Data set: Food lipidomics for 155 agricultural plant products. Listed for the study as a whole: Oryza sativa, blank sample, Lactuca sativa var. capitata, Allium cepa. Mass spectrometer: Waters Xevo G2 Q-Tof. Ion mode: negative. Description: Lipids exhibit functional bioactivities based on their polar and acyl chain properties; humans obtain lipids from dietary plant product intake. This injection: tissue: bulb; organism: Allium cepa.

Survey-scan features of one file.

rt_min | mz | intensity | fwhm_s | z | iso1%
10.92 | 699.4753 | 2.9e2 | 1 | - | -
10.92 | 144.8783 | 3.3e2 | 1 | - | -
10.92 | 692.4320 | 3.4e2 | 2 | - | -
10.92 | 121.0395 | 1.9e2 | 2 | - | -
10.93 | 195.8134 | 2.7e2 | 3 | - | -
10.93 | 124.0561 | 2.1e2 | 2 | - | -
10.93 | 693.4450 | 5.7e2 | 2 | - | -
10.93 | 219.8487 | 3.1e2 | 2 | - | -
10.93 | 113.0001 | 2.9e2 | 2 | - | -
10.94 | 673.4841 | 3.9e2 | 1 | - | -
10.94 | 695.4575 | 5.3e2 | 8 | - | -
10.94 | 106.0386 | 2.0e2 | 2 | - | -
10.95 | 937.5303 | 1.9e2 | 2 | - | -
10.96 | 485.2755 | 5.7e2 | 1 | - | -
10.96 | 694.4512 | 2.5e2 | 5 | - | -
10.96 | 139.0065 | 2.0e2 | 3 | - | -
10.96 | 672.4694 | 4.7e2 | 3 | 1 | 33
10.96 | 195.8099 | 3.4e2 | 3 | - | -
10.96 | 732.4338 | 3.1e2 | 1 | - | -
10.97 | 144.8798 | 5.1e2 | 1 | - | -
10.97 | 324.7104 | 2.5e2 | 2 | - | -
10.97 | 697.4607 | 3.7e2 | 3 | - | -
10.97 | 734.4583 | 3.0e2 | 3 | - | -
10.97 | 737.4321 | 2.1e2 | 3 | - | -
10.98 | 142.8804 | 5.9e2 | 1 | - | -
10.98 | 693.4436 | 5.8e2 | 5 | - | -
10.98 | 106.0428 | 3.5e2 | 4 | - | -
10.99 | 199.8098 | 2.6e2 | 3 | - | -
10.99 | 767.4110 | 2.4e2 | 2 | - | -
10.99 | 219.8448 | 4.3e2 | 2 | - | -
10.99 | 485.2752 | 2.3e2 | 2 | - | -
10.99 | 146.9652 | 2.2e2 | 3 | - | -
10.99 | 134.0342 | 2.0e2 | 2 | - | -
10.99 | 110.0359 | 1.9e2 | 3 | - | -
11.00 | 221.8442 | 2.0e2 | 2 | - | -
11.01 | 182.8368 | 2.5e2 | 2 | - | -
11.01 | 692.4383 | 3.7e2 | 3 | - | -
11.02 | 672.4745 | 3.3e2 | 3 | - | -
11.02 | 148.0494 | 2.0e2 | 2 | - | -
11.02 | 324.7137 | 2.0e2 | 2 | - | -
11.02 | 107.0266 | 1.9e2 | 2 | - | -
11.03 | 144.8771 | 6.7e2 | 1 | - | -
11.03 | 789.3937 | 2.3e2 | 1 | - | -
11.04 | 136.0527 | 2.9e2 | 3 | - | -
11.04 | 320.7163 | 6.1e2 | 4 | - | -
11.04 | 697.4832 | 2.7e2 | 2 | - | -
11.04 | 691.4239 | 6.6e2 | 1 | - | -
11.04 | 142.8838 | 3.2e2 | 2 | - | -
11.04 | 110.0366 | 2.7e2 | 2 | - | -
11.04 | 279.9160 | 2.1e2 | 1 | - | -
11.05 | 197.8074 | 2.3e2 | 2 | - | -
11.06 | 127.0489 | 2.0e2 | 2 | - | -
11.06 | 130.0440 | 2.3e2 | 1 | - | -
11.06 | 673.4731 | 2.4e2 | 1 | - | -
11.07 | 106.0392 | 3.3e2 | 1 | - | -
11.07 | 159.9750 | 2.1e2 | 1 | - | -
11.08 | 139.0068 | 2.3e2 | 1 | - | -
11.08 | 324.7159 | 2.0e2 | 1 | - | -
11.08 | 142.8839 | 4.4e2 | 2 | - | -
11.08 | 221.8375 | 3.0e2 | 1 | - | -
11.08 | 694.4602 | 2.9e2 | 1 | - | -
11.08 | 754.4237 | 2.7e2 | 3 | - | -
11.09 | 137.0103 | 2.7e2 | 1 | - | -
11.09 | 759.4375 | 2.5e2 | 2 | - | -
11.09 | 485.2809 | 4.4e2 | 2 | - | -
11.10 | 197.8101 | 5.5e2 | 2 | - | -
11.10 | 106.0403 | 2.9e2 | 2 | - | -
11.10 | 159.9759 | 3.9e2 | 1 | - | -
11.10 | 146.9596 | 1.9e2 | 1 | - | -
11.11 | 130.0401 | 1.9e2 | 2 | - | -
11.11 | 123.0543 | 2.4e2 | 4 | - | -
11.11 | 187.9394 | 4.5e2 | 3 | - | -
11.12 | 322.7137 | 6.7e2 | 5 | - | -
11.12 | 124.0554 | 2.2e2 | 3 | - | -
11.13 | 732.4368 | 2.4e2 | 4 | - | -
11.13 | 110.0359 | 1.9e2 | 3 | - | -
11.14 | 697.4752 | 5.2e2 | 4 | - | -
11.14 | 106.0418 | 4.6e2 | 2 | - | -
11.14 | 142.8789 | 4.6e2 | 1 | - | -
11.14 | 672.4666 | 4.3e2 | 4 | - | -
11.14 | 124.0503 | 2.6e2 | 2 | - | -
11.14 | 144.8807 | 6.8e2 | 2 | - | -
11.15 | 158.9725 | 5.1e2 | 4 | - | -
11.15 | 134.0347 | 3.4e2 | 2 | - | -
11.15 | 127.0544 | 2.4e2 | 2 | - | -
11.15 | 698.4811 | 2.4e2 | 1 | - | -
11.15 | 789.4088 | 2.1e2 | 2 | - | -
11.16 | 318.7142 | 1.8e2 | 1 | - | -
11.16 | 673.4799 | 2.3e2 | 4 | - | -
11.16 | 219.8489 | 3.0e2 | 1 | - | -
11.16 | 699.4954 | 2.0e2 | 3 | - | -
11.16 | 754.4155 | 2.0e2 | 3 | - | -
11.16 | 146.8718 | 1.9e2 | 1 | - | -
11.17 | 320.7150 | 5.6e2 | 5 | - | -
11.17 | 197.8039 | 4.6e2 | 4 | - | -
11.17 | 221.8384 | 3.0e2 | 1 | - | -
11.17 | 146.9663 | 2.8e2 | 5 | - | -
11.19 | 755.4244 | 2.3e2 | 2 | - | -
11.20 | 159.9736 | 2.0e2 | 2 | - | -
11.20 | 144.8786 | 5.6e2 | 3 | - | -
11.20 | 187.9451 | 4.0e2 | 4 | - | -
11.20 | 139.0083 | 2.7e2 | 4 | - | -
11.20 | 791.4153 | 2.0e2 | 2 | - | -
11.21 | 201.9554 | 3.1e2 | 2 | - | -
11.21 | 937.5316 | 2.5e2 | 1 | - | -
11.21 | 148.0517 | 2.4e2 | 1 | - | -
11.22 | 100.9347 | 6.7e2 | 3 | - | -
11.22 | 318.7236 | 2.1e2 | 3 | - | -
11.22 | 197.8052 | 3.9e2 | 4 | - | -
11.22 | 144.8831 | 3.5e2 | 3 | - | -
11.22 | 127.0525 | 2.5e2 | 3 | - | -
11.22 | 146.8768 | 2.5e2 | 2 | - | -
11.23 | 485.2863 | 2.9e2 | 1 | - | -
11.23 | 673.4892 | 2.4e2 | 2 | - | -
11.23 | 813.3662 | 3.0e2 | 1 | - | -
11.23 | 137.0353 | 2.2e2 | 2 | - | -
11.24 | 195.8089 | 3.8e2 | 4 | - | -
11.24 | 219.8451 | 2.6e2 | 1 | - | -
11.24 | 136.0521 | 2.6e2 | 2 | - | -
11.24 | 320.7368 | 2.1e2 | 1 | - | -
11.24 | 756.4396 | 2.0e2 | 2 | - | -
11.24 | 432.6381 | 2.0e2 | 2 | - | -
11.25 | 199.8065 | 5.1e2 | 1 | - | -
11.25 | 164.8909 | 1.8e2 | 2 | - | -
11.25 | 727.3979 | 2.3e2 | 2 | - | -
11.25 | 201.9601 | 1.8e2 | 3 | - | -
11.26 | 134.0315 | 4.0e2 | 1 | - | -
11.26 | 691.4349 | 6.7e2 | 9 | - | -
11.26 | 144.8799 | 5.0e2 | 2 | - | -
11.26 | 694.4479 | 2.9e2 | 2 | - | -
11.27 | 320.7202 | 3.8e2 | 2 | - | -
11.27 | 732.4616 | 1.9e2 | 2 | - | -
11.27 | 187.9384 | 5.7e2 | 1 | - | -
11.27 | 673.4667 | 2.0e2 | 2 | - | -
11.28 | 322.7186 | 4.8e2 | 3 | - | -
11.28 | 697.4867 | 2.6e2 | 2 | - | -
11.28 | 695.4624 | 4.3e2 | 4 | - | -
11.28 | 221.8431 | 3.4e2 | 1 | - | -
11.29 | 671.4671 | 6.4e2 | 2 | 1 | 59
11.29 | 696.4719 | 3.5e2 | 3 | - | -
11.29 | 197.8042 | 3.6e2 | 2 | - | -
11.29 | 219.8445 | 2.9e2 | 2 | - | -
11.29 | 106.0422 | 2.4e2 | 2 | - | -
11.29 | 199.8067 | 1.8e2 | 2 | - | -
11.30 | 699.4852 | 2.9e2 | 2 | - | -
11.30 | 187.9448 | 2.8e2 | 2 | - | -
11.30 | 127.0518 | 3.2e2 | 2 | - | -
11.30 | 123.0574 | 5.1e2 | 2 | - | -
11.30 | 937.5423 | 4.5e2 | 1 | - | -
11.30 | 754.4302 | 2.3e2 | 1 | - | -
11.30 | 485.2835 | 2.1e2 | 2 | - | -
11.30 | 255.8257 | 2.0e2 | 2 | - | -
11.31 | 692.4333 | 4.0e2 | 4 | - | -
11.31 | 195.8102 | 3.2e2 | 1 | - | -
11.32 | 485.2793 | 1.9e2 | 3 | - | -
11.33 | 136.0484 | 2.2e2 | 2 | - | -
11.33 | 134.0381 | 2.1e2 | 3 | - | -
11.33 | 737.4324 | 2.0e2 | 7 | - | -
11.33 | 144.8823 | 4.4e2 | 3 | - | -
11.33 | 673.4828 | 4.4e2 | 1 | - | -
11.33 | 672.4710 | 4.2e2 | 2 | - | -
11.33 | 124.0544 | 3.8e2 | 1 | - | -
11.34 | 320.7159 | 5.9e2 | 2 | - | -
11.34 | 322.7106 | 4.0e2 | 1 | - | -
11.34 | 129.9337 | 2.2e2 | 2 | - | -
11.35 | 158.8939 | 1.9e2 | 1 | - | -
11.35 | 137.0087 | 2.2e2 | 1 | - | -
11.35 | 318.7233 | 1.9e2 | 2 | - | -
11.35 | 106.0431 | 2.4e2 | 2 | - | -
11.36 | 197.8100 | 3.6e2 | 3 | - | -
11.36 | 106.0379 | 2.5e2 | 3 | - | -
11.36 | 113.0017 | 1.8e2 | 1 | - | -
11.37 | 195.8115 | 3.4e2 | 3 | - | -
11.37 | 199.8043 | 2.3e2 | 2 | - | -
11.37 | 322.7196 | 5.3e2 | 2 | - | -
11.38 | 320.7155 | 6.4e2 | 5 | - | -
11.38 | 694.4518 | 3.4e2 | 3 | - | -
11.38 | 692.4496 | 2.3e2 | 3 | - | -
11.38 | 729.4202 | 2.1e2 | 1 | - | -
11.39 | 697.4784 | 4.6e2 | 5 | - | -
11.39 | 139.0093 | 3.5e2 | 1 | - | -
11.39 | 110.0316 | 2.3e2 | 3 | - | -
11.40 | 142.8809 | 4.4e2 | 2 | - | -
11.40 | 123.0591 | 3.0e2 | 2 | - | -
11.40 | 112.9970 | 2.4e2 | 2 | - | -
11.40 | 245.9492 | 2.3e2 | 2 | - | -
11.40 | 485.2815 | 2.3e2 | 2 | - | -
11.40 | 673.4712 | 2.0e2 | 2 | - | -
11.41 | 137.0332 | 3.3e2 | 2 | - | -
11.42 | 282.9197 | 2.7e2 | 2 | - | -
11.42 | 201.9553 | 1.8e2 | 2 | - | -
11.42 | 691.4282 | 5.6e2 | 2 | - | -
11.42 | 182.8338 | 2.7e2 | 2 | - | -
11.43 | 199.8009 | 4.0e2 | 2 | - | -
11.43 | 134.0370 | 2.4e2 | 2 | - | -
11.43 | 187.9435 | 3.6e2 | 1 | - | -
11.44 | 219.8465 | 2.7e2 | 4 | - | -
11.44 | 727.4177 | 2.6e2 | 2 | - | -
11.45 | 130.0399 | 2.3e2 | 2 | - | -
11.45 | 187.9383 | 2.8e2 | 2 | - | -
11.45 | 199.8035 | 2.0e2 | 1 | - | -
11.46 | 195.8057 | 6.6e2 | 3 | - | -
11.46 | 197.8069 | 3.2e2 | 6 | - | -
11.46 | 672.4610 | 4.4e2 | 4 | - | -
11.46 | 697.4945 | 4.1e2 | 2 | - | -
11.46 | 148.0503 | 3.1e2 | 2 | - | -
11.46 | 187.9436 | 2.7e2 | 2 | - | -
11.47 | 142.8833 | 2.8e2 | 5 | - | -
11.47 | 124.0517 | 2.5e2 | 5 | - | -
11.47 | 793.4265 | 2.2e2 | 1 | - | -
11.48 | 146.9682 | 2.2e2 | 4 | - | -
11.48 | 127.0499 | 2.0e2 | 3 | - | -
11.48 | 182.8324 | 2.0e2 | 2 | - | -
11.48 | 729.4144 | 2.8e2 | 2 | - | -
11.48 | 134.0344 | 2.3e2 | 1 | - | -
11.48 | 694.4518 | 2.3e2 | 4 | - | -
11.48 | 123.0561 | 2.1e2 | 1 | - | -
11.49 | 199.8074 | 4.8e2 | 2 | - | -
11.50 | 672.4790 | 4.3e2 | 4 | - | -
11.50 | 146.9599 | 2.4e2 | 2 | - | -
11.50 | 144.8800 | 5.8e2 | 7 | - | -
11.51 | 221.8396 | 3.2e2 | 2 | - | -
11.52 | 197.8063 | 4.0e2 | 3 | - | -
11.52 | 187.9408 | 2.3e2 | 3 | - | -
11.52 | 697.4706 | 2.8e2 | 3 | - | -
11.53 | 324.7127 | 3.5e2 | 7 | - | -
11.53 | 112.9877 | 1.9e2 | 2 | - | -
11.54 | 219.8439 | 4.6e2 | 2 | - | -
11.54 | 320.7190 | 3.8e2 | 4 | - | -
11.54 | 199.8010 | 4.1e2 | 2 | - | -
11.55 | 673.4808 | 2.3e2 | 3 | - | -
11.56 | 322.7160 | 4.1e2 | 9 | - | -
11.57 | 695.4666 | 3.9e2 | 5 | - | -
11.57 | 219.8457 | 3.1e2 | 6 | - | -
11.57 | 158.9813 | 2.7e2 | 2 | - | -
11.58 | 692.4421 | 5.7e2 | 3 | - | -
11.59 | 130.0417 | 2.0e2 | 2 | - | -
11.59 | 672.4666 | 3.3e2 | 3 | - | -
11.59 | 732.4391 | 1.8e2 | 5 | - | -
11.60 | 124.0529 | 2.2e2 | 3 | - | -
11.60 | 148.0544 | 1.8e2 | 5 | - | -
11.60 | 107.0235 | 1.8e2 | 2 | - | -
11.60 | 219.8404 | 3.4e2 | 2 | - | -
11.61 | 144.8814 | 4.8e2 | 1 | - | -
11.61 | 146.9631 | 2.7e2 | 1 | - | -
11.61 | 485.2758 | 2.1e2 | 1 | - | -
11.61 | 199.8042 | 1.8e2 | 4 | - | -
11.62 | 697.4798 | 3.5e2 | 1 | - | -
11.62 | 195.8125 | 2.8e2 | 3 | - | -
11.62 | 754.4180 | 2.6e2 | 1 | - | -
11.62 | 197.8078 | 5.7e2 | 1 | - | -
11.62 | 139.0031 | 2.4e2 | 2 | - | -
11.62 | 187.9465 | 2.2e2 | 2 | - | -
11.62 | 318.7196 | 2.0e2 | 5 | - | -
11.63 | 288.7498 | 2.6e2 | 3 | - | -
11.63 | 134.0371 | 2.3e2 | 4 | - | -
11.64 | 672.4762 | 2.8e2 | 3 | - | -
11.64 | 127.0492 | 2.7e2 | 3 | - | -
11.64 | 700.4913 | 2.2e2 | 2 | - | -
11.65 | 324.7119 | 6.1e2 | 2 | - | -
11.65 | 732.4513 | 2.7e2 | 2 | - | -
11.66 | 106.0422 | 2.2e2 | 3 | - | -
11.67 | 144.8845 | 5.0e2 | 2 | - | -
11.67 | 324.7064 | 3.3e2 | 3 | - | -
11.67 | 692.4399 | 5.0e2 | 1 | - | -
11.67 | 322.7130 | 2.7e2 | 2 | - | -
11.67 | 146.9647 | 2.4e2 | 2 | - | -
11.69 | 937.5304 | 2.1e2 | 3 | - | -
11.69 | 695.4667 | 4.2e2 | 2 | - | -
11.69 | 221.8363 | 2.8e2 | 1 | - | -
11.69 | 182.8376 | 2.2e2 | 2 | - | -
11.69 | 124.0480 | 2.0e2 | 4 | - | -
11.70 | 119.9490 | 4.2e2 | 2 | - | -
11.70 | 672.4680 | 3.7e2 | 4 | - | -
11.70 | 137.0297 | 3.6e2 | 2 | - | -
11.70 | 697.4875 | 2.7e2 | 2 | - | -
11.71 | 756.4488 | 2.6e2 | 2 | - | -
11.71 | 144.8848 | 3.0e2 | 1 | - | -
11.72 | 322.7176 | 6.8e2 | 5 | - | -
11.72 | 320.7198 | 4.5e2 | 1 | - | -
11.72 | 226.9027 | 1.9e2 | 2 | - | -
11.72 | 142.8849 | 4.0e2 | 4 | - | -
11.72 | 696.4647 | 2.0e2 | 1 | - | -
11.73 | 219.8460 | 2.8e2 | 3 | - | -
11.73 | 695.4787 | 2.8e2 | 2 | - | -
11.74 | 670.4626 | 6.6e2 | 3 | - | -
11.74 | 485.2789 | 3.1e2 | 3 | - | -
11.74 | 199.8069 | 1.9e2 | 2 | - | -
11.74 | 697.4710 | 3.8e2 | 2 | - | -
11.74 | 732.4512 | 2.3e2 | 3 | - | -
11.75 | 322.7127 | 5.6e2 | 1 | - | -
11.75 | 755.4295 | 2.8e2 | 2 | - | -
11.75 | 159.9771 | 2.6e2 | 3 | - | -
11.75 | 673.4808 | 2.5e2 | 2 | - | -
11.76 | 692.4366 | 4.3e2 | 2 | - | -
11.76 | 127.0513 | 2.2e2 | 4 | - | -
11.77 | 199.8010 | 3.6e2 | 1 | - | -
11.77 | 754.4376 | 2.6e2 | 2 | - | -
11.77 | 110.0367 | 2.4e2 | 1 | - | -
11.77 | 142.8847 | 4.5e2 | 1 | - | -
11.78 | 136.0525 | 4.0e2 | 1 | - | -
11.78 | 697.4797 | 3.0e2 | 2 | - | -
11.78 | 187.9444 | 2.1e2 | 2 | - | -
11.79 | 320.7156 | 5.9e2 | 4 | - | -
11.79 | 123.0552 | 2.8e2 | 1 | - | -
11.79 | 257.8169 | 3.6e2 | 1 | - | -
11.80 | 124.0495 | 1.9e2 | 3 | - | -
11.80 | 130.0417 | 1.8e2 | 2 | - | -
11.80 | 318.7155 | 1.8e2 | 3 | - | -
11.81 | 106.0416 | 2.7e2 | 5 | - | -
11.81 | 107.0231 | 2.0e2 | 2 | - | -
11.82 | 672.4650 | 3.0e2 | 3 | - | -
11.82 | 732.4406 | 2.4e2 | 2 | - | -
11.82 | 691.4397 | 6.0e2 | 5 | - | -
11.83 | 320.7187 | 3.0e2 | 3 | - | -
11.83 | 127.0536 | 2.8e2 | 2 | - | -
11.84 | 144.8826 | 4.7e2 | 3 | - | -
11.84 | 324.7180 | 2.6e2 | 1 | - | -
11.84 | 221.8441 | 2.0e2 | 3 | - | -
11.84 | 157.9291 | 1.8e2 | 1 | - | -
11.84 | 146.9669 | 3.1e2 | 1 | - | -
11.85 | 692.4391 | 3.6e2 | 4 | - | -
11.85 | 187.9412 | 2.3e2 | 3 | - | -
11.85 | 673.4870 | 2.9e2 | 1 | - | -
11.85 | 106.0434 | 1.9e2 | 4 | - | -
11.86 | 197.8083 | 5.6e2 | 2 | - | -
11.86 | 201.9518 | 3.2e2 | 1 | - | -
11.86 | 123.0535 | 3.1e2 | 3 | - | -
11.87 | 789.3991 | 2.6e2 | 2 | - | -
11.87 | 195.8166 | 2.4e2 | 2 | - | -
11.87 | 120.0552 | 2.7e2 | 2 | - | -
11.88 | 694.4540 | 3.1e2 | 2 | - | -
11.89 | 221.8424 | 2.7e2 | 2 | - | -
11.89 | 127.0495 | 3.1e2 | 4 | - | -
11.89 | 142.8818 | 3.0e2 | 4 | - | -
11.89 | 485.2792 | 2.1e2 | 2 | - | -
11.90 | 159.9747 | 2.2e2 | 3 | - | -
11.90 | 146.9686 | 1.9e2 | 3 | - | -
11.91 | 670.4495 | 6.6e2 | 14 | - | -
11.91 | 732.4475 | 2.1e2 | 2 | - | -
11.91 | 673.4903 | 3.1e2 | 1 | - | -
11.91 | 187.9364 | 2.9e2 | 2 | - | -
11.91 | 697.4834 | 2.6e2 | 4 | - | -
11.91 | 182.8393 | 2.3e2 | 1 | - | -
11.92 | 124.0499 | 2.0e2 | 1 | - | -
11.92 | 106.0400 | 2.5e2 | 4 | - | -
11.93 | 322.7142 | 3.5e2 | 2 | - | -
11.93 | 182.8367 | 2.2e2 | 2 | - | -
11.93 | 195.8123 | 2.6e2 | 1 | - | -
11.94 | 485.2729 | 2.0e2 | 3 | - | -
11.94 | 432.6257 | 2.0e2 | 2 | - | -
11.94 | 112.9974 | 1.8e2 | 1 | - | -
11.95 | 101.9363 | 1.9e2 | 1 | - | -
11.95 | 732.4476 | 2.0e2 | 2 | - | -
11.95 | 221.8456 | 1.9e2 | 3 | - | -
11.96 | 695.4665 | 4.8e2 | 4 | - | -
11.96 | 101.9316 | 2.6e2 | 2 | - | -
11.97 | 144.8828 | 5.3e2 | 2 | - | -
11.97 | 195.8109 | 3.1e2 | 2 | - | -
11.97 | 324.7060 | 3.1e2 | 1 | - | -
11.98 | 146.8827 | 3.0e2 | 1 | - | -
11.98 | 187.9397 | 2.7e2 | 2 | - | -
11.98 | 693.4570 | 4.3e2 | 2 | - | -
11.98 | 672.4636 | 3.4e2 | 2 | - | -
11.99 | 694.4619 | 3.1e2 | 1 | - | -
11.99 | 733.4470 | 2.3e2 | 3 | - | -
11.99 | 951.5185 | 2.0e2 | 3 | - | -
11.99 | 181.9387 | 2.3e2 | 1 | - | -
11.99 | 318.7182 | 2.1e2 | 3 | - | -
12.00 | 485.2867 | 3.4e2 | 1 | - | -
12.00 | 286.7522 | 2.6e2 | 2 | - | -
12.00 | 123.0578 | 2.3e2 | 4 | - | -
12.01 | 199.8028 | 2.1e2 | 3 | - | -
12.01 | 288.7575 | 2.0e2 | 3 | - | -
12.01 | 673.4809 | 2.7e2 | 2 | - | -
12.01 | 699.4902 | 2.6e2 | 2 | - | -
12.01 | 124.0549 | 2.1e2 | 2 | - | -
12.01 | 697.4892 | 2.0e2 | 1 | - | -
12.01 | 148.0511 | 2.0e2 | 3 | - | -
12.02 | 106.0433 | 3.0e2 | 1 | - | -
12.02 | 732.4518 | 4.3e2 | 1 | - | -
12.03 | 142.8828 | 3.0e2 | 3 | - | -
12.03 | 146.9646 | 2.6e2 | 5 | - | -
12.03 | 673.4603 | 2.1e2 | 3 | - | -
12.03 | 322.7119 | 5.1e2 | 3 | - | -
12.04 | 195.8099 | 3.9e2 | 3 | - | -
12.04 | 692.4432 | 2.4e2 | 2 | - | -
12.04 | 106.0397 | 2.9e2 | 5 | - | -
12.04 | 221.8429 | 2.3e2 | 2 | - | -
12.04 | 124.0524 | 2.3e2 | 2 | - | -
12.05 | 134.0340 | 2.6e2 | 3 | - | -
12.05 | 187.9405 | 2.0e2 | 3 | - | -
12.06 | 219.8468 | 2.4e2 | 3 | - | -
12.06 | 324.7136 | 3.8e2 | 2 | - | -
12.06 | 485.2825 | 2.0e2 | 2 | - | -
12.07 | 157.9275 | 2.7e2 | 1 | - | -
12.07 | 142.8854 | 4.1e2 | 2 | - | -
12.07 | 694.4485 | 2.9e2 | 4 | - | -
12.08 | 754.4187 | 2.3e2 | 2 | - | -
12.08 | 755.4388 | 2.8e2 | 2 | - | -
